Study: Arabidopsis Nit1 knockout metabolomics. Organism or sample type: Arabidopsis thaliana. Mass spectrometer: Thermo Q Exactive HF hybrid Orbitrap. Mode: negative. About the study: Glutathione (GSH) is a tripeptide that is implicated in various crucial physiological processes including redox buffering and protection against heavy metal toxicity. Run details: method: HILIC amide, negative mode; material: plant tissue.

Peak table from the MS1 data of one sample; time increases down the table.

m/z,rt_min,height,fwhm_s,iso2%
318.0162,9.55,3.0e5,2,-
351.1412,9.55,8.0e5,2,-
91.0024,9.58,2.0e6,5,-
134.0165,9.58,1.2e6,14,-
242.0781,9.58,3.5e5,3,-
259.0225,9.58,4.4e6,6,2
149.0445,9.58,2.2e6,16,-
356.9998,9.58,4.3e5,6,-
331.1263,9.59,3.2e5,2,-
202.1192,9.60,6.5e5,3,-
289.0332,9.61,1.7e6,4,-
260.0889,9.61,1.0e6,4,-
325.0778,9.61,4.0e5,8,-
219.0619,9.61,2.8e5,4,-
422.0879,9.62,2.2e6,2,4
459.1360,9.62,1.1e6,2,-
201.0512,9.62,4.2e5,3,-
91.0024,9.63,1.8e6,3,-
112.9845,9.63,4.6e5,17,-
344.0737,9.63,4.0e5,3,-
128.0342,9.64,1.9e6,12,-
192.0225,9.64,8.7e5,20,-
232.0461,9.64,3.4e5,20,-
605.1946,9.65,3.9e5,2,-
254.0154,9.65,3.7e5,8,-
387.1147,9.65,3.0e6,2,4
341.1091,9.65,1.0e6,3,-
439.0862,9.65,8.5e5,2,-
342.0879,9.65,5.1e5,3,-
507.1570,9.65,3.8e5,2,-
357.1042,9.66,4.3e5,12,-
91.0024,9.68,1.7e6,2,-
288.0839,9.68,3.8e5,5,-
305.0451,9.69,2.2e6,21,-
662.1033,9.69,8.0e5,2,-
540.0544,9.69,5.4e5,2,-
246.0731,9.69,4.6e5,2,-
78.9576,9.70,3.6e5,2,-
129.0182,9.71,1.7e6,17,-
203.0192,9.71,1.4e6,10,-
135.0288,9.71,1.1e6,11,-
356.9997,9.72,9.7e5,4,-
322.0182,9.72,6.1e5,4,-
481.0603,9.72,5.6e5,3,-
399.0463,9.72,5.5e5,2,-
78.9577,9.72,4.8e5,10,-
159.0290,9.72,4.7e5,17,-
519.0525,9.73,3.0e6,3,4
355.0884,9.73,2.9e6,5,2
615.1188,9.73,7.8e5,3,8
335.1575,9.73,6.4e5,7,-
500.1018,9.73,5.3e5,2,-
275.1252,9.73,3.3e5,2,-
96.9684,9.74,3.0e6,2,-
132.0293,9.74,8.9e5,2,-
231.9315,9.74,5.5e5,23,-
198.0167,9.74,4.9e5,5,-
319.0308,9.74,4.5e5,20,-
302.1471,9.75,5.4e5,2,-
593.0898,9.76,1.1e6,2,-
667.1269,9.77,1.6e6,2,6
447.0040,9.77,1.5e6,2,-
83.2645,9.77,3.9e5,3,-
469.0328,9.77,3.5e5,2,-
334.9750,9.77,3.2e6,2,9
114.9318,9.77,2.5e6,2,-
101.0232,9.77,9.4e5,37,-
322.9749,9.77,6.5e5,2,-
375.0175,9.77,5.2e5,2,-
113.9354,9.77,4.3e5,1,-
372.9671,9.77,4.1e5,2,-
308.9958,9.77,3.6e5,2,-
96.9684,9.79,2.3e6,6,-
91.0024,9.79,1.8e6,7,-
115.0025,9.80,1.0e6,5,-
134.0165,9.80,6.6e5,4,-
111.0076,9.80,4.8e5,3,-
269.0546,9.80,4.0e6,3,2
221.0599,9.80,3.2e5,3,-
610.1138,9.80,3.1e5,5,14
643.1738,9.81,5.1e5,3,9
112.9844,9.81,4.3e5,4,-
606.0755,9.83,1.2e6,2,-
261.0729,9.84,1.8e6,6,2
260.1253,9.84,1.1e6,2,-
146.9649,9.84,5.9e5,4,-
111.0076,9.84,5.6e5,2,-
302.1360,9.84,4.7e5,6,-
78.9577,9.84,2.8e5,2,-
289.1155,9.84,1.4e6,2,-
184.9850,9.84,1.2e6,3,-
135.0288,9.84,6.7e5,2,-
288.1316,9.84,3.4e5,2,-
97.9582,9.87,3.4e6,1,-
178.9119,9.87,4.1e5,5,-
191.6437,9.87,3.0e5,5,-
97.2217,9.87,4.9e5,3,-
369.0393,9.88,3.9e5,5,-
195.9263,9.89,4.9e6,5,-
176.9161,9.89,4.7e6,4,-
